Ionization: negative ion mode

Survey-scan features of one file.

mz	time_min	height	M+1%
434.673	8.26	1.1e1	-
248.927	8.28	2.2e1	-
258.815	8.28	2.2e1	-
216.821	8.28	1.5e1	-
246.850	8.30	2.3e1	-
340.850	8.30	2.2e1	-
250.857	8.30	1.1e1	-
239.867	8.32	1.1e1	-
143.891	8.33	2.9e1	-
242.859	8.33	2.8e1	-
320.749	8.33	2.3e1	-
250.933	8.33	1.8e1	-
316.742	8.33	1.7e1	-
180.854	8.33	1.0e1	-
378.701	8.33	1.0e1	-
176.892	8.35	1.1e1	-
523.630	8.35	1.0e1	-
296.783	8.37	2.4e1	-
238.860	8.37	2.3e1	-
243.848	8.37	2.1e1	-
187.882	8.37	1.9e1	-
101.962	8.38	1.9e1	-
529.688	8.40	2.7e1	-
344.846	8.42	2.9e1	-
430.786	8.42	1.8e1	-
104.927	8.42	1.2e1	-
160.927	8.42	8.1e0	-
174.892	8.43	1.7e1	-
478.675	8.43	1.3e1	-
148.898	8.45	2.6e1	-
217.818	8.45	1.4e1	-
262.809	8.47	3.0e1	-
174.858	8.47	2.2e1	-
190.880	8.47	1.9e1	-
117.925	8.47	1.0e1	-
486.726	8.47	1.0e1	-
270.856	8.49	2.5e1	-
361.698	8.49	1.4e1	-
381.687	8.49	1.1e1	-
671.528	8.49	1.0e1	-
544.599	8.49	6.3e0	-
402.797	8.50	1.2e1	-
144.888	8.52	2.6e1	-
137.002	8.52	2.4e1	-
182.929	8.52	1.0e1	-
446.670	8.54	2.0e1	-
189.879	8.55	1.5e1	-
100.929	8.57	2.1e1	-
243.849	8.57	1.9e1	-
216.818	8.57	1.8e1	-
174.887	8.57	1.5e1	-
504.608	8.57	9.5e0	-
344.843	8.59	2.8e1	-
184.883	8.59	2.2e1	-
542.700	8.59	1.6e1	-
102.961	8.59	1.6e1	-
309.768	8.60	2.3e1	-
137.002	8.60	2.2e1	-
145.894	8.60	2.0e1	-
163.884	8.60	2.0e1	-
188.881	8.60	1.9e1	-
204.879	8.60	1.4e1	-
238.858	8.62	2.1e1	-
262.816	8.62	1.8e1	-
507.602	8.62	6.1e0	-
322.736	8.64	2.4e1	-
123.966	8.64	1.5e1	-
163.882	8.64	1.1e1	-
429.780	8.66	2.6e1	-
260.811	8.66	2.4e1	-
420.774	8.67	1.3e1	-
246.843	8.69	2.6e1	-
248.929	8.69	1.9e1	-
188.877	8.69	1.8e1	-
309.778	8.69	1.4e1	-
379.693	8.69	1.2e1	-
117.926	8.71	1.3e1	-
234.871	8.71	1.1e1	-
651.114	8.71	1.0e1	-
360.712	8.72	2.3e1	-
590.595	8.74	1.2e1	-
299.773	8.77	2.3e1	-
312.773	8.77	2.2e1	-
259.816	8.77	1.7e1	-
246.923	8.77	1.7e1	-
214.826	8.77	1.5e1	-
148.896	8.79	2.3e1	-
180.931	8.79	1.4e1	-
523.662	8.79	1.3e1	-
346.824	8.79	1.1e1	-
123.966	8.79	8.2e0	-
362.710	8.81	2.4e1	-
220.819	8.81	2.1e1	-
301.770	8.83	2.6e1	-
218.822	8.83	2.4e1	-
342.841	8.83	2.1e1	-
496.709	8.83	1.6e1	-
700.513	8.83	8.8e0	-
558.628	8.84	1.4e1	-
242.851	8.86	2.8e1	-
189.882	8.86	1.2e1	-
670.536	8.86	7.1e0	-
217.825	8.88	1.8e1	-
180.935	8.88	1.3e1	-
360.716	8.89	2.2e1	-
492.710	8.89	2.1e1	-
101.963	8.89	2.0e1	-
388.757	8.89	1.2e1	-
201.884	8.89	1.0e1	-
457.772	8.91	2.1e1	-
204.875	8.91	1.5e1	-
175.867	8.91	1.4e1	-
596.633	8.91	8.1e0	-
320.747	8.93	2.1e1	-
234.866	8.93	1.7e1	-
318.747	8.93	1.6e1	-
182.930	8.93	1.3e1	-
452.650	8.93	9.1e0	-
246.850	8.94	2.5e1	-
220.816	8.96	2.3e1	-
166.889	8.96	1.7e1	-
165.890	8.96	1.0e1	-
631.576	8.96	8.4e0	-
148.894	8.98	2.8e1	-
142.889	8.98	2.5e1	-
256.818	8.98	2.2e1	-
178.842	8.98	1.7e1	-
492.730	8.98	1.7e1	-
485.742	8.98	7.3e0	-
303.775	9.00	3.0e1	-
238.853	9.00	2.7e1	-
190.882	9.00	2.6e1	-
260.812	9.00	1.9e1	-
401.785	9.00	1.5e1	-
309.768	9.00	1.5e1	-
186.880	9.00	1.5e1	-
405.691	9.00	1.0e1	-
102.930	9.01	2.5e1	-
102.961	9.01	1.6e1	-
246.846	9.03	2.6e1	-
100.926	9.03	2.0e1	-
781.873	9.03	1.3e1	-
786.910	9.05	2.0e1	-
628.956	9.05	1.3e1	-
123.966	9.05	1.1e1	-
174.889	9.06	1.8e1	-
190.882	9.08	2.6e1	-
526.065	9.08	2.1e1	-
117.923	9.08	1.7e1	-
778.868	9.08	1.6e1	-
638.984	9.08	1.6e1	-
783.911	9.08	1.5e1	-
777.869	9.08	1.5e1	-
293.161	9.08	1.4e1	-
248.931	9.08	1.1e1	-
780.871	9.10	2.0e1	-
326.823	9.10	8.9e0	-
414.734	9.11	1.7e1	-
630.959	9.11	1.6e1	-
176.847	9.13	1.6e1	-
629.602	9.13	1.4e1	-
368.701	9.13	1.2e1	-
631.950	9.13	9.2e0	-
174.858	9.15	2.9e1	-
262.807	9.15	2.8e1	-
319.739	9.15	1.6e1	-
100.929	9.17	2.2e1	-
246.929	9.17	1.5e1	-
556.635	9.18	1.4e1	-
295.797	9.18	1.2e1	-
320.740	9.20	2.0e1	-
780.884	9.20	1.8e1	-
390.789	9.20	1.5e1	-
124.963	9.20	9.1e0	-
342.839	9.22	2.2e1	-
360.716	9.23	2.5e1	-
220.819	9.23	2.1e1	-
324.749	9.23	1.9e1	-
182.925	9.23	1.0e1	-
445.666	9.23	1.0e1	-
256.817	9.25	2.1e1	-
217.818	9.25	1.8e1	-
299.782	9.25	1.8e1	-
533.701	9.25	1.6e1	-
178.838	9.25	8.6e0	-
163.882	9.27	2.0e1	-
488.765	9.27	1.5e1	-
236.094	9.27	1.4e1	-
441.662	9.27	1.1e1	-
344.848	9.28	2.9e1	-
102.933	9.28	2.8e1	-
250.931	9.30	1.3e1	-
402.693	9.32	1.3e1	-
497.726	9.32	9.1e0	-
123.963	9.32	9.1e0	-
242.848	9.34	2.4e1	-
166.882	9.34	2.0e1	-
309.768	9.34	1.9e1	-
217.817	9.37	2.2e1	-
204.883	9.37	2.0e1	-
317.749	9.37	1.6e1	-
176.887	9.39	1.7e1	-
360.704	9.39	1.5e1	-
414.733	9.39	1.3e1	-
262.813	9.40	2.6e1	-
299.779	9.40	2.1e1	-
533.710	9.40	1.1e1	-
112.980	9.40	8.3e0	-
148.898	9.42	2.5e1	-
299.774	9.42	2.0e1	-
494.698	9.42	1.9e1	-
206.866	9.42	1.6e1	-
158.927	9.42	1.3e1	-
134.881	9.42	8.7e0	-
364.713	9.44	2.7e1	-
238.863	9.44	1.7e1	-
220.824	9.45	2.7e1	-
534.646	9.45	1.2e1	-
260.811	9.47	2.5e1	-
321.741	9.47	1.5e1	-
250.932	9.47	1.2e1	-
241.854	9.47	7.6e0	-
407.694	9.47	7.1e0	-
118.920	9.47	7.1e0	-
303.770	9.49	2.8e1	-
218.819	9.49	2.6e1	-
318.743	9.49	1.7e1	-
188.879	9.49	1.7e1	-
104.928	9.49	1.3e1	-
192.882	9.49	1.1e1	-
803.466	9.49	6.1e0	-
117.921	9.51	1.5e1	-
182.929	9.51	1.2e1	-
123.962	9.51	9.1e0	-
509.605	9.51	6.1e0	-
332.762	9.52	1.1e1	-
253.837	9.52	8.8e0	-
100.927	9.54	1.9e1	-
378.692	9.54	9.1e0	-
475.800	9.54	7.1e0	-
240.856	9.56	2.4e1	-
145.892	9.56	2.3e1	-
102.961	9.56	1.6e1	-
680.609	9.56	7.1e0	-
310.774	9.57	3.0e1	-
418.768	9.57	2.6e1	-
298.786	9.57	2.0e1	-
204.874	9.57	1.7e1	-
136.884	9.57	1.0e1	-
455.711	9.57	6.7e0	-
184.885	9.59	1.9e1	-
363.707	9.59	1.7e1	-
576.658	9.59	9.1e0	-
303.769	9.61	1.9e1	-
216.811	9.61	1.5e1	-
475.790	9.61	1.0e1	-
504.713	9.61	1.0e1	-
786.534	9.61	9.1e0	-
318.748	9.62	2.2e1	-
488.771	9.62	1.0e1	-
301.775	9.64	2.1e1	-
282.781	9.64	1.2e1	-
104.925	9.64	1.0e1	-
220.825	9.66	2.6e1	-
320.734	9.66	2.4e1	-
476.670	9.66	1.7e1	-
218.817	9.66	1.4e1	-
214.821	9.66	1.4e1	-
117.921	9.66	1.4e1	-
201.881	9.66	1.2e1	-
259.818	9.68	2.2e1	-
404.713	9.68	1.4e1	-
246.925	9.68	1.3e1	-
148.892	9.69	1.8e1	-
186.880	9.69	8.1e0	-
430.797	9.69	8.1e0	-
418.778	9.71	2.0e1	-
561.651	9.71	1.2e1	-
506.669	9.71	1.1e1	-
300.855	9.71	7.4e0	-
238.863	9.73	1.9e1	-
511.634	9.73	9.1e0	-
184.882	9.74	2.0e1	-
414.743	9.74	1.6e1	-
219.818	9.74	1.5e1	-
721.511	9.74	8.1e0	-
168.983	9.74	7.1e0	-
234.862	9.76	1.5e1	-
572.674	9.76	7.6e0	-
102.930	9.78	2.7e1	-
260.812	9.78	1.7e1	-
188.880	9.78	1.7e1	-
234.869	9.78	1.6e1	-
271.852	9.78	1.5e1	-
220.821	9.79	2.8e1	-
100.926	9.79	2.7e1	-
531.698	9.79	2.2e1	-
362.702	9.79	2.1e1	-
136.888	9.79	1.3e1	-
160.930	9.79	1.2e1	-
134.886	9.79	8.1e0	-
258.802	9.81	1.5e1	-
461.750	9.81	1.1e1	-
324.741	9.83	1.6e1	-
494.714	9.85	1.8e1	-
297.793	9.85	1.0e1	-
488.767	9.85	9.1e0	-
630.612	9.85	8.3e0	-
123.961	9.86	1.6e1	-
166.891	9.86	1.3e1	-
564.687	9.86	1.0e1	-
129.932	9.86	1.0e1	-
174.856	9.88	2.7e1	-
148.893	9.88	2.5e1	-
299.776	9.88	1.8e1	-
316.747	9.88	1.5e1	-
184.882	9.90	1.9e1	-
176.854	9.90	1.9e1	-
420.773	9.90	1.6e1	-
510.636	9.90	9.1e0	-
326.831	9.90	5.7e0	-
189.879	9.91	1.1e1	-
100.930	9.93	2.6e1	-
163.883	9.93	1.1e1	-
360.720	9.95	2.1e1	-
145.894	9.95	2.0e1	-
180.938	9.95	1.5e1	-
314.760	9.95	1.4e1	-
158.934	9.95	9.1e0	-
190.880	9.96	2.6e1	-
301.773	9.96	1.6e1	-
248.928	9.96	1.3e1	-
484.676	9.96	1.1e1	-
103.916	9.96	8.1e0	-
270.857	9.98	2.6e1	-
204.880	9.98	1.7e1	-
430.788	9.98	1.3e1	-
566.656	9.98	1.2e1	-
595.579	9.98	7.6e0	-
303.774	10.00	2.6e1	-
117.921	10.00	1.7e1	-
201.883	10.00	1.4e1	-
363.709	10.00	1.4e1	-
559.662	10.00	9.1e0	-
100.928	10.02	2.6e1	-
527.694	10.02	1.9e1	-
292.788	10.02	7.1e0	-
340.845	10.03	2.1e1	-
243.852	10.03	1.8e1	-
503.708	10.03	1.5e1	-
236.866	10.03	1.3e1	-
182.929	10.03	1.3e1	-
142.893	10.05	1.8e1	-
340.837	10.07	2.7e1	-
188.876	10.07	2.1e1	-
158.930	10.07	7.7e0	-
134.888	10.07	7.1e0	-
148.896	10.08	2.5e1	-
102.929	10.08	2.2e1	-
531.683	10.08	2.0e1	-
174.889	10.08	1.9e1	-
160.929	10.08	1.1e1	-
222.821	10.10	1.8e1	-
317.744	10.10	1.5e1	-
136.885	10.10	9.3e0	-
401.791	10.13	1.9e1	-
126.903	10.13	6.1e0	-
420.775	10.15	1.5e1	-
104.925	10.15	1.3e1	-
190.882	10.17	2.8e1	-
146.922	10.17	1.6e1	-
246.923	10.17	1.3e1	-
118.921	10.17	8.6e0	-
345.846	10.17	6.1e0	-
303.769	10.19	2.9e1	-
270.855	10.19	2.9e1	-
319.751	10.19	1.2e1	-
478.687	10.19	1.0e1	-
280.746	10.19	6.1e0	-
206.865	10.20	1.1e1	-
419.777	10.20	1.0e1	-
241.851	10.20	6.1e0	-
316.857	10.22	2.1e1	-
102.959	10.22	2.1e1	-
243.848	10.22	2.0e1	-
142.886	10.22	1.9e1	-
296.785	10.22	1.7e1	-
163.885	10.22	1.3e1	-
612.620	10.24	9.1e0	-
533.694	10.25	1.6e1	-
321.741	10.25	1.1e1	-
310.769	10.27	2.4e1	-
312.773	10.27	1.4e1	-
219.819	10.27	1.0e1	-
220.820	10.29	2.3e1	-
201.885	10.29	1.7e1	-
243.845	10.29	1.7e1	-
484.709	10.29	1.6e1	-
585.597	10.29	6.1e0	-
259.817	10.31	2.1e1	-
